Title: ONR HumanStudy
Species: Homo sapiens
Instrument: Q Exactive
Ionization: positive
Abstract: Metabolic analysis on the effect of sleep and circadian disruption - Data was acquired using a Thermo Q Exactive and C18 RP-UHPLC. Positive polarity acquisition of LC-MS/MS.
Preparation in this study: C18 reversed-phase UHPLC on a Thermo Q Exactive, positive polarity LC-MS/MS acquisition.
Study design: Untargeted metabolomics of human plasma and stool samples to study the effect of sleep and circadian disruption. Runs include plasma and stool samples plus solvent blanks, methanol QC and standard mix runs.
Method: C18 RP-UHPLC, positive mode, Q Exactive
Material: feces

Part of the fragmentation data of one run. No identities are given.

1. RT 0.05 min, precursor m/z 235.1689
55.935 22
113.964 10
131.974 5
132.904 5
169.933 4
183.912 25
185.928 6
188.925 4
193.930 9
201.923 26
203.938 17
211.943 9
212.914 6
213.894 3
213.923 100
219.933 8
231.933 16
235.169 3

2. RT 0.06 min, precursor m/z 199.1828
55.935 17
70.958 7
74.097 10
88.968 27
90.948 13
107.950 11
113.964 12
115.979 7
125.961 15
128.951 100
131.974 26
135.945 35
146.961 80
149.985 10
153.956 23
155.975 11
158.961 43
159.969 17
176.970 9
176.981 19
177.956 14
177.980 11

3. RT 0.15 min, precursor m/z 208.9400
84.960 42
102.971 4
113.965 14
123.974 5
125.987 4
143.997 16
151.041 5
152.916 6
167.979 9
174.987 12
184.923 10
184.969 71
185.928 31
185.972 9
185.989 9
186.922 45
186.937 12
186.965 37
187.922 8
203.939 100
204.935 15
208.944 31

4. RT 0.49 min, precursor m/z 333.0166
72.937 9
85.029 6
90.948 6
137.060 100
167.073 6
168.960 6
186.971 5
196.953 22
196.990 7
210.972 6
214.964 55
219.971 23
220.005 73
220.978 5
221.008 11
225.076 6
230.939 4
237.980 17
238.016 19
268.891 17
291.990 7
310.004 5

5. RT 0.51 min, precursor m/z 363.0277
57.071 6
72.938 6
85.029 5
149.025 8
167.070 100
180.961 5
198.969 10
208.954 7
210.969 12
226.964 21
227.000 13
228.980 14
240.983 5
244.974 24
249.980 13
250.016 11
258.992 4
267.996 5
268.030 25
269.034 5
303.089 4
322.006 6

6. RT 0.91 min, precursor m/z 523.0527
69.098 7
81.925 6
123.046 27
143.165 7
151.041 12
181.052 9
186.970 9
204.981 11
210.971 11
212.987 12
238.967 12
252.983 30
264.978 53
266.997 11
303.085 100
325.006 41
326.997 13
345.012 45
359.767 8
363.020 14
513.840 8

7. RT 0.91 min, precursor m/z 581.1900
123.045 4
137.062 3
139.040 6
147.078 5
151.041 19
152.044 3
158.824 3
303.053 7
303.085 100
304.094 15
435.131 3

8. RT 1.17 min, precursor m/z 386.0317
56.974 4
98.862 5
123.045 8
139.041 25
194.977 37
212.988 24
214.985 6
238.060 5
260.987 7
272.853 30
301.989 9
317.010 52
318.017 6
319.015 22
326.999 32
345.005 100
346.014 23
363.023 25

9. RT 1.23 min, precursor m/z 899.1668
123.045 30
139.039 45
165.056 8
186.971 9
204.982 23
210.972 26
252.979 46
264.979 57
265.985 10
266.998 33
291.089 20
294.992 13
324.999 100
326.006 14
343.016 11
343.997 56
345.004 81
363.020 39
364.025 9
405.033 11
419.040 8
477.054 24

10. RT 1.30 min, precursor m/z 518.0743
123.044 16
139.039 11
186.969 12
194.974 15
204.979 24
210.969 43
212.985 14
228.979 20
252.979 50
262.999 9
264.979 53
265.984 12
266.994 34
294.989 9
317.010 10
325.000 69
326.003 12
327.001 12
343.997 40
345.005 100
346.008 23
363.016 32

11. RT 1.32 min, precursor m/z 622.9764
83.117 4
123.046 6
139.039 45
342.922 7
382.917 5
384.219 5
398.923 39
399.933 7
416.934 100
417.944 21
430.920 6
444.939 7
548.987 5
574.060 5
603.716 5

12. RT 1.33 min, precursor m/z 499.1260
139.039 13
215.054 5
217.067 13
224.987 5
245.066 6
275.072 44
276.077 9
293.083 82
294.085 16
307.067 9
319.067 6
322.075 6
337.072 53
338.076 12
379.084 100
380.086 21
391.082 11
499.124 14
